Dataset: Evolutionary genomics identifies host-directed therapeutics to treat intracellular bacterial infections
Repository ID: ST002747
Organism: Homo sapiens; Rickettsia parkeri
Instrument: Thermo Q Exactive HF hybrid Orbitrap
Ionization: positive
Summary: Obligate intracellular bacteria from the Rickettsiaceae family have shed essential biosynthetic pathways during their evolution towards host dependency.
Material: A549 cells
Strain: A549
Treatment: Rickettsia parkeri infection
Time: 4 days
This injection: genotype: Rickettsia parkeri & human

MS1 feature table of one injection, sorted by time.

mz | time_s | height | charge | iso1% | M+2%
222.990 | 292 | 3.5e5 | - | - | -
214.080 | 293 | 7.7e5 | - | - | -
214.074 | 293 | 3.1e5 | - | - | -
172.119 | 293 | 2.2e5 | - | - | -
115.070 | 294 | 1.8e6 | - | - | -
300.192 | 294 | 1.3e6 | 1 | 18 | -
250.105 | 294 | 1.9e6 | - | - | -
253.123 | 294 | 1.5e6 | 1 | 9 | -
118.082 | 294 | 3.6e5 | - | - | -
175.138 | 294 | 2.4e5 | - | - | -
214.105 | 294 | 2.9e5 | - | - | -
135.084 | 294 | 2.7e5 | - | - | -
114.071 | 295 | 2.7e5 | - | - | -
116.071 | 295 | 1.5e6 | 1 | 8 | -
236.970 | 295 | 6.6e5 | - | - | -
270.120 | 295 | 4.8e5 | - | - | -
233.163 | 295 | 2.6e5 | - | - | -
116.082 | 296 | 3.2e5 | - | - | -
195.099 | 296 | 3.1e5 | - | - | -
196.159 | 296 | 2.3e5 | - | - | -
100.076 | 296 | 2.6e6 | - | - | -
273.084 | 296 | 1.7e6 | 1 | 11 | -
325.162 | 296 | 1.7e6 | 1 | 17 | -
204.098 | 296 | 4.1e5 | - | - | -
216.113 | 296 | 3.2e5 | - | - | -
74.060 | 296 | 2.8e5 | - | - | -
123.055 | 296 | 2.1e6 | - | - | -
138.043 | 296 | 1.9e6 | - | - | -
182.104 | 296 | 1.8e6 | - | - | -
110.020 | 296 | 1.7e6 | - | - | -
175.002 | 296 | 1.6e6 | - | - | -
363.050 | 296 | 6.9e5 | - | - | -
701.559 | 296 | 6.9e5 | 1 | 46 | -
116.143 | 296 | 6.5e5 | - | - | -
458.062 | 296 | 4.7e5 | - | - | -
183.076 | 296 | 3.2e5 | - | - | -
345.001 | 296 | 2.9e5 | - | - | -
295.066 | 297 | 1.6e6 | 1 | 14 | -
247.165 | 297 | 1.4e6 | 1 | 14 | -
433.244 | 297 | 1.2e6 | 1 | 38 | -
327.008 | 297 | 6.2e5 | - | - | -
689.559 | 297 | 5.5e5 | 1 | 55 | -
288.192 | 297 | 4.9e5 | 1 | 18 | -
277.997 | 297 | 4.3e5 | - | - | -
268.082 | 297 | 4.0e5 | - | - | -
119.035 | 297 | 3.4e5 | - | - | -
199.180 | 297 | 3.3e5 | - | - | -
508.376 | 297 | 2.6e5 | - | - | -
675.543 | 297 | 9.6e5 | 1 | 48 | 10
240.109 | 297 | 7.1e5 | - | - | -
200.103 | 297 | 7.0e5 | - | - | -
383.203 | 297 | 2.3e5 | - | - | -
214.102 | 298 | 4.7e5 | - | - | -
269.101 | 298 | 1.5e6 | - | - | -
114.091 | 298 | 1.2e6 | - | - | -
260.185 | 298 | 6.0e5 | - | - | -
106.086 | 298 | 3.5e5 | - | - | -
139.050 | 298 | 3.3e5 | - | - | -
137.059 | 298 | 2.4e5 | - | - | -
67.026 | 298 | 9.3e5 | - | - | -
494.038 | 298 | 2.4e5 | - | - | -
67.025 | 299 | 1.3e6 | - | - | -
368.028 | 299 | 1.0e6 | 1 | 21 | -
125.107 | 299 | 5.0e5 | - | - | -
316.284 | 299 | 3.5e5 | - | - | -
251.185 | 299 | 3.2e5 | - | - | -
302.171 | 299 | 3.0e5 | - | - | -
358.000 | 299 | 2.7e5 | - | - | -
60.058 | 299 | 2.4e5 | - | - | -
95.060 | 299 | 2.4e5 | - | - | -
60.045 | 299 | 1.4e6 | - | - | -
314.207 | 299 | 8.3e5 | - | - | -
196.159 | 299 | 2.7e5 | - | - | -
589.119 | 299 | 2.5e5 | - | - | -
85.084 | 300 | 2.5e5 | - | - | -
99.092 | 300 | 3.0e5 | - | - | -
267.134 | 300 | 2.5e5 | - | - | -
215.175 | 300 | 2.4e5 | - | - | -
98.512 | 301 | 8.7e5 | - | - | -
214.080 | 301 | 5.7e5 | - | - | -
214.032 | 301 | 2.4e5 | - | - | -
214.077 | 301 | 6.9e5 | - | - | -
77.039 | 301 | 3.9e5 | - | - | -
103.131 | 301 | 4.1e5 | - | - | -
60.058 | 301 | 3.1e5 | - | - | -
312.111 | 301 | 2.9e5 | - | - | -
83.060 | 302 | 2.6e6 | - | - | -
86.096 | 302 | 2.6e6 | - | - | -
134.118 | 302 | 1.6e6 | 1 | 8 | 6
343.295 | 302 | 4.9e5 | 1 | 19 | -
73.076 | 302 | 2.7e5 | - | - | -
113.163 | 303 | 7.1e5 | - | - | -
210.058 | 303 | 3.2e5 | - | - | -
214.099 | 303 | 4.0e5 | - | - | -
214.074 | 304 | 2.5e5 | - | - | -
135.102 | 305 | 8.4e5 | - | - | -
187.108 | 305 | 4.6e5 | - | - | -
193.044 | 305 | 2.7e5 | - | - | -
265.121 | 305 | 5.6e5 | - | - | -
119.068 | 305 | 5.4e5 | - | - | -
169.977 | 305 | 2.6e5 | - | - | -
106.069 | 305 | 2.3e5 | - | - | -
138.995 | 306 | 1.4e6 | - | - | -
164.092 | 306 | 3.3e5 | - | - | -
214.105 | 306 | 3.1e5 | - | - | -
91.054 | 306 | 2.9e5 | - | - | -
233.149 | 306 | 2.3e5 | - | - | -
104.100 | 306 | 1.3e6 | - | - | -
288.192 | 306 | 3.9e5 | - | - | -
466.329 | 306 | 3.3e5 | - | - | -
64.016 | 306 | 3.8e5 | - | - | -
214.101 | 307 | 5.9e5 | - | - | -
287.889 | 307 | 2.5e5 | - | - | -
214.032 | 308 | 2.6e5 | - | - | -
214.102 | 308 | 6.7e5 | - | - | -
85.084 | 308 | 3.4e5 | - | - | -
480.345 | 309 | 9.7e5 | - | - | -
77.039 | 309 | 4.3e5 | - | - | -
149.117 | 309 | 3.5e5 | - | - | -
174.953 | 309 | 3.5e5 | - | - | -
104.406 | 310 | 1.9e6 | - | - | -
103.809 | 310 | 1.7e6 | - | - | -
226.216 | 310 | 2.6e5 | - | - | -
107.126 | 310 | 2.3e6 | - | - | -
61.040 | 310 | 1.2e6 | - | - | -
114.128 | 310 | 5.9e5 | - | - | -
148.114 | 310 | 5.9e5 | - | - | -
216.095 | 310 | 5.8e5 | - | - | -
190.090 | 311 | 2.3e5 | - | - | -
105.113 | 311 | 2.0e6 | - | - | -
233.112 | 311 | 5.1e5 | - | - | -
91.054 | 311 | 2.9e5 | - | - | -
207.207 | 312 | 7.9e5 | - | - | -
112.051 | 312 | 7.4e5 | - | - | -
138.091 | 312 | 4.8e5 | - | - | -
104.115 | 312 | 1.9e6 | - | - | -
104.116 | 312 | 1.5e6 | - | - | -
60.081 | 312 | 8.4e5 | - | - | -
258.108 | 312 | 5.6e5 | - | - | -
228.196 | 312 | 3.2e5 | - | - | -
104.114 | 313 | 1.9e6 | - | - | -
104.118 | 313 | 8.8e5 | - | - | -
338.342 | 313 | 2.8e5 | - | - | -
236.113 | 313 | 2.7e5 | - | - | -
314.207 | 314 | 3.7e5 | - | - | -
211.133 | 314 | 3.5e5 | - | - | -
258.170 | 314 | 3.5e5 | - | - | -
730.533 | 314 | 3.3e5 | - | - | -
318.300 | 314 | 2.8e5 | - | - | -
168.066 | 314 | 2.7e5 | - | - | -
502.292 | 314 | 4.2e5 | - | - | -
265.122 | 314 | 3.8e5 | - | - | -
464.314 | 314 | 3.3e5 | - | - | -
195.123 | 314 | 2.6e5 | - | - | -
101.060 | 314 | 2.5e5 | - | - | -
169.977 | 314 | 2.4e5 | - | - | -
104.125 | 314 | 1.9e6 | - | - | -
701.559 | 314 | 1.0e6 | 1 | 49 | -
520.340 | 314 | 7.0e5 | 1 | 39 | -
104.095 | 314 | 5.2e5 | - | - | -
155.118 | 314 | 3.3e5 | - | - | -
103.131 | 314 | 2.8e5 | - | - | -
113.115 | 314 | 2.5e5 | - | - | -
118.123 | 314 | 2.5e5 | - | - | -
78.174 | 314 | 2.4e5 | - | - | -
689.559 | 315 | 5.0e5 | 1 | 37 | -
192.138 | 315 | 3.4e5 | - | - | -
122.096 | 315 | 3.3e5 | - | - | -
546.354 | 315 | 2.6e5 | - | - | -
492.308 | 315 | 2.3e5 | - | - | -
77.039 | 316 | 4.1e5 | - | - | -
60.058 | 316 | 3.1e5 | - | - | -
675.544 | 317 | 1.0e6 | 1 | 43 | -
288.192 | 317 | 2.3e5 | - | - | -
100.076 | 317 | 2.5e6 | - | - | -
438.298 | 317 | 1.8e6 | 1 | 27 | -
88.112 | 317 | 1.1e6 | - | - | -
276.126 | 317 | 4.8e5 | - | - | -
300.192 | 317 | 3.3e5 | - | - | -
287.233 | 317 | 2.8e5 | - | - | -
158.154 | 317 | 1.8e6 | 1 | 11 | -
528.393 | 317 | 4.9e5 | - | - | -
131.118 | 317 | 3.3e5 | - | - | -
77.039 | 317 | 2.8e5 | - | - | -
123.055 | 318 | 2.4e6 | - | - | -
72.081 | 318 | 1.1e6 | 1 | 9 | -
196.159 | 318 | 2.5e5 | - | - | -
510.356 | 318 | 2.5e5 | - | - | -
224.996 | 318 | 6.0e5 | - | - | -
134.081 | 318 | 3.6e5 | - | - | -
511.395 | 319 | 2.4e5 | - | - | -
77.039 | 319 | 3.6e5 | - | - | -
224.201 | 319 | 2.6e5 | - | - | -
274.176 | 319 | 1.5e6 | - | - | -
510.392 | 320 | 8.8e5 | - | - | -
214.074 | 320 | 2.4e5 | - | - | -
214.100 | 320 | 4.4e5 | - | - | -
518.322 | 321 | 4.0e5 | 1 | 43 | -
508.376 | 321 | 2.0e6 | 1 | 30 | -
83.060 | 321 | 1.8e6 | - | - | -
